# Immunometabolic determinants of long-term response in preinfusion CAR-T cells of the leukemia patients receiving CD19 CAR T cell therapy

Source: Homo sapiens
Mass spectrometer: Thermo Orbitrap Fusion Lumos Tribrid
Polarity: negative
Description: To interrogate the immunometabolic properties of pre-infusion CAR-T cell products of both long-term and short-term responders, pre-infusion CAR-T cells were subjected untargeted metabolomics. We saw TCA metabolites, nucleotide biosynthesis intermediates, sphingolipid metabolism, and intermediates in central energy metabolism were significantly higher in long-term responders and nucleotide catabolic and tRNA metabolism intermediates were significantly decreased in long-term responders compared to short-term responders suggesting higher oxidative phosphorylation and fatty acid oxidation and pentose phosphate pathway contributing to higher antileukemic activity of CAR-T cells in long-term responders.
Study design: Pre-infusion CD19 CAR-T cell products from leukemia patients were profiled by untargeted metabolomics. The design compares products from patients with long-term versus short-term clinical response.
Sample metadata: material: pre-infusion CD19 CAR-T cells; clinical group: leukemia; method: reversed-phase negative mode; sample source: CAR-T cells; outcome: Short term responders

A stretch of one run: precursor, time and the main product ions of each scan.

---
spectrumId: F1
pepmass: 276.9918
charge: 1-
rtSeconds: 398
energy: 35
mz_values: [192.9889,212.9956]
intensity_values: [100,6]

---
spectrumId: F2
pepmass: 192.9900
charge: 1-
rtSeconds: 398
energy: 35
mz_values: [192.9890,102.9332,130.9393,152.9965,132.9906,116.9954,104.9953,144.9904,146.9229,128.9964,78.9988,111.9436,173.0023,86.9497,153.1840,106.9983,122.1525]
intensity_values: [100,47,40,16,12,11,10,9,7,5,5,5,5,5,5,4,4]

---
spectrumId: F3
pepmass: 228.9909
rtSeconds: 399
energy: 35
mz_values: [92.9953,112.9851,142.9920,68.9954,228.9901,180.9888,182.9879,188.9962,140.9952,161.0014,209.0024,208.9834,130.9921,159.0069]
intensity_values: [100,77,62,39,34,27,13,13,13,9,9,7,5,5]

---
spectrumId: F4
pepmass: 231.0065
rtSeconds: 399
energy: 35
mz_values: [116.9954,182.9869,130.9921,210.9817,170.9868,142.9920,147.0059,92.9953,104.9955,154.9922,162.9986,190.9923,78.9999,144.9901,94.9936,143.0109,210.9988,191.0123]
intensity_values: [100,62,55,49,35,27,24,17,16,15,14,12,11,11,10,10,9,8]

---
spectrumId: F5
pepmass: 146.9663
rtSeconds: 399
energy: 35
mz_values: [61.9880,58.9586,68.9953]
intensity_values: [100,8,5]

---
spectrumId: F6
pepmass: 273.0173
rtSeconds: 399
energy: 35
mz_values: [169.0075,149.0016,128.9953,232.9837,189.0141,142.9923,92.9955,212.9970,273.0150,166.9921,208.9836,204.9890,192.7670,116.9951,233.0036,108.9898,252.9915,253.0107]
intensity_values: [100,36,33,27,19,18,17,16,15,15,12,11,11,9,9,9,8,8]

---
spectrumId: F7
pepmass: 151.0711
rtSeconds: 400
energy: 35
mz_values: [88.0667,106.0772,86.0510,151.0702,107.0498]
intensity_values: [100,95,36,35,4]

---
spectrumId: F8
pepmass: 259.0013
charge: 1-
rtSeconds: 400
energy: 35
mz_values: [154.9919,174.9980,102.9483,146.9380,218.9870,170.9868,58.9585,192.9886,195.0045,221.8416,259.0006,190.9922,238.9925,116.9952,231.1763,152.9958,198.9819,131.0407]
intensity_values: [100,54,50,33,16,14,14,14,10,9,9,8,7,6,6,5,5,5]

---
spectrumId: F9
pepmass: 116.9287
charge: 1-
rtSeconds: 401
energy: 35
mz_values: [99.9254,116.9281,73.0292]
intensity_values: [100,88,14]

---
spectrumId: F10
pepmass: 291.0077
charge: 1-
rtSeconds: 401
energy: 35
mz_values: [186.9985,166.9920,116.9954,207.0044,182.9872,227.0107,210.9818,271.0001,202.9929,250.9956,230.9880]
intensity_values: [100,62,38,38,9,8,8,7,6,6,5]

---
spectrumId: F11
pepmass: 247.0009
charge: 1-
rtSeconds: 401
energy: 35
mz_values: [176.9975,92.9954,178.9920,94.9946,206.9869,113.0016,246.9995,226.9934,68.9954,140.9952,198.9986,144.9915,128.9954,187.0005,112.9853,207.0068,116.9279,159.0057]
intensity_values: [100,97,46,40,33,33,31,22,22,20,18,15,12,11,9,9,9,9]

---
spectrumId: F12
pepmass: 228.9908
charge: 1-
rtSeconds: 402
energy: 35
mz_values: [92.9954,142.9922,112.9853,68.9955,208.9839,228.9902,180.9890,182.9881,140.9953,188.9966,209.0025,161.0016]
intensity_values: [100,50,38,23,21,18,17,12,8,7,5,5]

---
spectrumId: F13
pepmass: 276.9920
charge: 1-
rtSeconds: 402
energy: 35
mz_values: [192.9890,212.9957,216.9912,188.9967,276.9936,256.9849]
intensity_values: [100,8,6,6,6,5]

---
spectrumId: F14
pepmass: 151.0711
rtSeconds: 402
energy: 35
mz_values: [88.0667,106.0773,86.0511,151.0705]
intensity_values: [100,91,35,35]

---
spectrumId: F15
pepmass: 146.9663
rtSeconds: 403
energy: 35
mz_values: [61.9880,58.9586,68.9954]
intensity_values: [100,5,4]

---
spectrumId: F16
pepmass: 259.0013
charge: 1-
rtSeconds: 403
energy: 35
mz_values: [154.9920,174.9981,102.9483,146.9380,58.9586,259.0003,192.9887,170.9868,218.9873,198.9819,221.8414,132.9900,190.9926,195.0048,92.9952,219.0066,238.9941,201.9978]
intensity_values: [100,48,33,22,12,12,11,11,11,10,9,7,7,6,5,5,5,5]

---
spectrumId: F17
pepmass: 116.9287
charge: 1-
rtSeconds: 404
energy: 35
mz_values: [99.9253,116.9279,73.0291]
intensity_values: [100,85,13]

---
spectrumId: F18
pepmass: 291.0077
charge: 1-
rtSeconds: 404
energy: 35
mz_values: [186.9984,166.9920,116.9953,207.0044,230.9885,210.9816,182.9872,291.0071,250.9940,202.9926,271.0009,227.0108]
intensity_values: [100,62,47,41,8,8,7,6,6,5,5,4]

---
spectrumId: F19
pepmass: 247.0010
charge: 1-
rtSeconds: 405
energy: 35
mz_values: [92.9953,176.9973,113.0015,178.9919,94.9945,246.9991,226.9930,206.9866,68.9954,140.9952,198.9982,144.9911,112.9850,128.9955,227.0127,62.9884,80.9955,133.0083]
intensity_values: [100,93,56,35,31,29,22,18,16,12,11,11,10,6,5,5,4,4]

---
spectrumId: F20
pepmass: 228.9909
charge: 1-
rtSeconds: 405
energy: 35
mz_values: [92.9953,142.9919,112.9851,208.9832,68.9953,228.9898,180.9887,182.9879,188.9962,140.9950,118.9920,161.0015,209.0020]
intensity_values: [100,43,36,30,19,15,11,9,8,6,6,5,4]

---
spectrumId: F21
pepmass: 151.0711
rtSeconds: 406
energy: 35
mz_values: [88.0667,106.0773,86.0511,151.0704]
intensity_values: [100,86,34,33]

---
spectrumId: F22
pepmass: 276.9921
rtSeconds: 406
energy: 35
mz_values: [192.9890,212.9951,162.9985,216.9910,140.9954,188.9965,111.0060,142.9919,236.9970,209.0030]
intensity_values: [100,11,7,6,5,5,5,5,4,4]

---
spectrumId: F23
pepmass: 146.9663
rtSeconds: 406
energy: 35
mz_values: [61.9880,58.9586,68.9954,102.9483]
intensity_values: [100,6,6,5]

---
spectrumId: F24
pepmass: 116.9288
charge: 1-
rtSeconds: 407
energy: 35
mz_values: [99.9253,116.9280,73.0291]
intensity_values: [100,83,13]

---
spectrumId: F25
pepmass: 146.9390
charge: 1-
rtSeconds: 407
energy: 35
mz_values: [61.9880,68.9954,58.9586,102.9483]
intensity_values: [100,7,6,4]

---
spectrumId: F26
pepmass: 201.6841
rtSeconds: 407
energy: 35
mz_values: [116.9280,140.9952,104.9956,164.8356,99.9254,132.9904,160.9854,161.0014,180.9910,94.9936,110.9698,116.9951,141.9976,151.0459,109.0259,68.8993]
intensity_values: [100,43,32,30,29,28,24,23,22,21,20,20,19,18,17,16]

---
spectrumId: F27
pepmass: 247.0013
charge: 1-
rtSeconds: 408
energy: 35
mz_values: [92.9954,176.9976,178.9922,68.9954,113.0016,112.9852,247.0000,94.9946,206.9870,226.9934,140.9953,198.9984,128.9957,133.0081,227.0138,62.9885,159.0054,166.9948]
intensity_values: [100,96,43,40,40,32,24,15,14,12,11,11,9,6,5,4,4,4]

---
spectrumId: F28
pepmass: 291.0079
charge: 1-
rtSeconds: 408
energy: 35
mz_values: [186.9985,166.9921,207.0046,116.9954,230.9882,291.0074,210.9819,227.0120,182.9865,250.9941,271.0011,270.9823]
intensity_values: [100,52,38,22,14,8,7,6,6,5,5,4]

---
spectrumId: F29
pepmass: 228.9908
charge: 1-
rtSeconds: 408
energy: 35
mz_values: [92.9954,112.9852,208.9834,142.9920,68.9954,228.9904,180.9892,182.9879,188.9964,118.9920,161.0013,140.9953,209.0023]
intensity_values: [100,43,36,32,22,12,12,11,9,8,8,8,8]

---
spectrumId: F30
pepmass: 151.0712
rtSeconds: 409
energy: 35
mz_values: [88.0667,106.0773,86.0511,151.0704,75.0049,130.9945,54.9986,98.9509,96.8907,64.0552]
intensity_values: [100,75,72,31,9,7,7,6,5,5]

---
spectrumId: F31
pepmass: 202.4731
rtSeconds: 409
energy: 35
mz_values: [116.9954,182.9871,154.9923,116.9280,132.9904,70.9936,119.0111,68.9979,123.9629,155.0441,53.9422]
intensity_values: [100,49,29,18,7,6,6,5,5,5,4]

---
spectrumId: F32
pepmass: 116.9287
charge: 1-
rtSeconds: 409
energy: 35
mz_values: [99.9254,116.9281,73.0291,66.9986]
intensity_values: [100,43,13,4]

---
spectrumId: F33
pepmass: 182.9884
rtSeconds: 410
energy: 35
mz_values: [68.9954,112.9851,116.9952,182.9868,94.9166,109.0165]
intensity_values: [100,75,40,7,6,6]

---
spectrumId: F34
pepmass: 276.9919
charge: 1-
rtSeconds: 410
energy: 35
mz_values: [192.9888,212.9950,162.9981,276.9919,206.9873,256.9844,92.9954,142.9921,111.0064,168.9895,216.9900,209.0042,186.9816,128.9962,228.9886]
intensity_values: [100,15,12,8,7,6,6,5,5,5,4,4,4,4,4]

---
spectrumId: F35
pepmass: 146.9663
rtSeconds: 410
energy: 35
mz_values: [61.9879,58.9585,56.9429,68.9954,102.9484,78.9985]
intensity_values: [100,9,9,8,6,5]

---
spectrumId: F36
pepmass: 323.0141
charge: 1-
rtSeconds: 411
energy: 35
mz_values: [198.9984,178.9922,219.0045,239.0110,192.9892,262.9940,242.9879,128.9961,214.9931,216.9886,194.9869,222.9816,125.1066,302.9893,260.2417,282.9995,206.9874,166.9923]
intensity_values: [100,86,55,22,12,12,11,11,10,7,7,7,6,6,6,6,6,5]

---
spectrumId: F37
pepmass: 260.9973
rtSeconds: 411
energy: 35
mz_values: [154.9922,220.9838,104.9955,170.9869,59.0135,102.9331,192.9898,146.9229,200.9962,176.9965,130.9394,221.0017,260.9969,127.0170,241.0096,144.9905,92.9956,240.9910]
intensity_values: [100,54,38,28,17,16,12,11,9,9,9,8,8,8,7,7,7,7]

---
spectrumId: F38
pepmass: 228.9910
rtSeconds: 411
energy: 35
mz_values: [92.9954,112.9852,208.9837,68.9954,142.9921,228.9901,182.9882,140.9953,161.0015,188.9966,180.9894,209.0022,118.9924,168.9892,58.9936,181.0076]
intensity_values: [100,66,40,31,29,20,15,15,14,12,10,10,7,6,5,4]

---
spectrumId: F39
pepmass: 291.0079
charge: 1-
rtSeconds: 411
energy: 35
mz_values: [186.9985,166.9921,207.0045,116.9953,230.9878,291.0073,271.0002,210.9815,250.9943,227.0117]
intensity_values: [100,36,35,24,9,8,7,6,6,5]

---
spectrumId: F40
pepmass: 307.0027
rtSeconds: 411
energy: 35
mz_values: [154.9922,116.9955,173.0023,182.9871,202.9933,307.0017,152.9967,92.9954,266.9876,102.9566,222.9995,128.9967,286.9940,178.9932,170.9868,243.0054,111.0058,132.9908]
intensity_values: [100,94,94,91,82,67,65,65,63,62,59,54,49,44,44,36,35,34]

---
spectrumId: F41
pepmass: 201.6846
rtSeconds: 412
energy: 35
mz_values: [116.9281,160.9855,132.9906,180.9913,164.8359,104.9954,139.1125,181.0085,131.1362]
intensity_values: [100,41,39,35,31,26,25,24,20]

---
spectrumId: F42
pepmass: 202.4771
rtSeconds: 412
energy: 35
mz_values: [116.9953,182.9870,154.9922,116.9280,66.9987,97.9529]
intensity_values: [100,36,28,16,6,5]

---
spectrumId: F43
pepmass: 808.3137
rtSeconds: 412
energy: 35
mz_values: [770.6694,312.0454,660.6381,658.8503,189.8040,194.1660,298.8423,213.9879,144.1742,101.9694,95.1215,95.1249]
intensity_values: [100,100,91,84,82,79,78,76,70,47,45,40]

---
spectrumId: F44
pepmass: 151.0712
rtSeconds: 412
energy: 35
mz_values: [88.0666,106.0772,151.0702,86.0510,107.0498]
intensity_values: [100,83,35,32,13]

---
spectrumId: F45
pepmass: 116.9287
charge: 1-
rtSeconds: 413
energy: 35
mz_values: [99.9254,116.9281,73.0292]
intensity_values: [100,74,21]

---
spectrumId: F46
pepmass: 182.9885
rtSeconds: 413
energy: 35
mz_values: [68.9954,112.9852,116.9953,182.9873,94.9169,154.9922,66.9988]
intensity_values: [100,90,40,8,8,6,5]

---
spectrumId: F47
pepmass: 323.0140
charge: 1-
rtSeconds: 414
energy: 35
mz_values: [198.9981,178.9920,219.0044,239.0101,214.9932,128.9959,242.9879,192.9890,222.9816,259.0164,283.0000,313.1891,68.9955,174.9559,89.9171]
intensity_values: [100,81,37,20,14,11,11,11,9,7,7,6,6,6,6]

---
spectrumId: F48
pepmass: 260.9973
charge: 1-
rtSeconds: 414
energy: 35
mz_values: [154.9922,220.9837,104.9955,170.9867,92.9954,102.9331,221.0026,240.9910,192.9898,260.9967,205.1342,64.8852,116.9951,209.1467]
intensity_values: [100,63,30,20,14,13,11,10,8,8,6,6,6,6]

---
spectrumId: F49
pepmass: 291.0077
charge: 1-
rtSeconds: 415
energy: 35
mz_values: [186.9983,166.9920,116.9954,207.0043,202.9927,210.9811,230.9879,250.9928,222.9990,92.9953,78.0937]
intensity_values: [100,58,34,33,10,10,8,7,7,6,5]

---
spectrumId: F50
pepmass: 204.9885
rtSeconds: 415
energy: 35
mz_values: [116.9954,204.9890,164.9964,68.9954,137.0012,173.0810,103.9823]
intensity_values: [100,41,38,16,9,9,8]

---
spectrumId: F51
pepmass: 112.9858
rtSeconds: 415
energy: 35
mz_values: [68.9954]
intensity_values: [100]

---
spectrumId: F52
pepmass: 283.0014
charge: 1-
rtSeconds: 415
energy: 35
mz_values: [194.9871,214.9928,222.9812,282.9999,242.9876,128.9953,262.9938,166.9920,156.9901,178.9921,199.0179,179.0120,116.9305,146.8767,235.0006,58.9494,154.9930]
intensity_values: [100,66,65,59,55,44,33,27,24,24,19,18,18,17,17,15,15]

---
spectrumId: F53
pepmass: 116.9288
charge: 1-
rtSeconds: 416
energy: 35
mz_values: [99.9254,116.9280,73.0291,66.9987]
intensity_values: [100,93,29,5]

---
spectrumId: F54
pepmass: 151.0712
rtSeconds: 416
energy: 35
mz_values: [88.0666,106.0771,151.0701,86.0509,133.0596]
intensity_values: [100,100,37,32,5]

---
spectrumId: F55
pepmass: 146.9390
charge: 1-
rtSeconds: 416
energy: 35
mz_values: [61.9880,58.9585,102.9483,68.9954,56.9430]
intensity_values: [100,18,13,7,5]

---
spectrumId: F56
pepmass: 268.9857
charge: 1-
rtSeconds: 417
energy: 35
mz_values: [268.9850,248.9787,116.9955,182.9871,164.9966,154.9924,248.9951,209.0021,188.9975,132.9906,228.9901,220.9832,152.9967,254.8442,104.9958]
intensity_values: [100,71,59,41,22,18,17,15,13,13,12,12,11,10,9]

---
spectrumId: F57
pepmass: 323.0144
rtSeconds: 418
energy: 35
mz_values: [178.9918,198.9981,219.0040,239.0102,194.9865,262.9939,192.9892,222.9811,242.9879,302.9895]
intensity_values: [100,98,49,32,14,13,11,10,10,9]

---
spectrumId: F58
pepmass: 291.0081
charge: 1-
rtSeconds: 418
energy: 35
mz_values: [186.9983,166.9920,207.0043,116.9953,204.9885,230.9877,271.0004,210.9814,92.9955,291.0066,100.9333,106.0598,168.0147,206.8867,158.1765,62.0196,255.1523,81.0251]
intensity_values: [100,69,38,27,13,11,11,10,10,10,10,8,8,8,7,7,7,7]

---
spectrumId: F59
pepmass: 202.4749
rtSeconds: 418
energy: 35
mz_values: [116.9953,182.9868,154.9921,76.9779,116.9283,132.9900,75.0890,103.0538,126.0813,68.9952]
intensity_values: [100,42,34,6,6,6,5,5,5,5]

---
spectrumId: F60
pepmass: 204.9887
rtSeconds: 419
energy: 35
mz_values: [116.9953,204.9888,164.9963,68.9954,144.9904,137.0015,185.0030,154.9926,128.9955,135.0060]
intensity_values: [100,58,45,21,12,10,10,8,6,4]
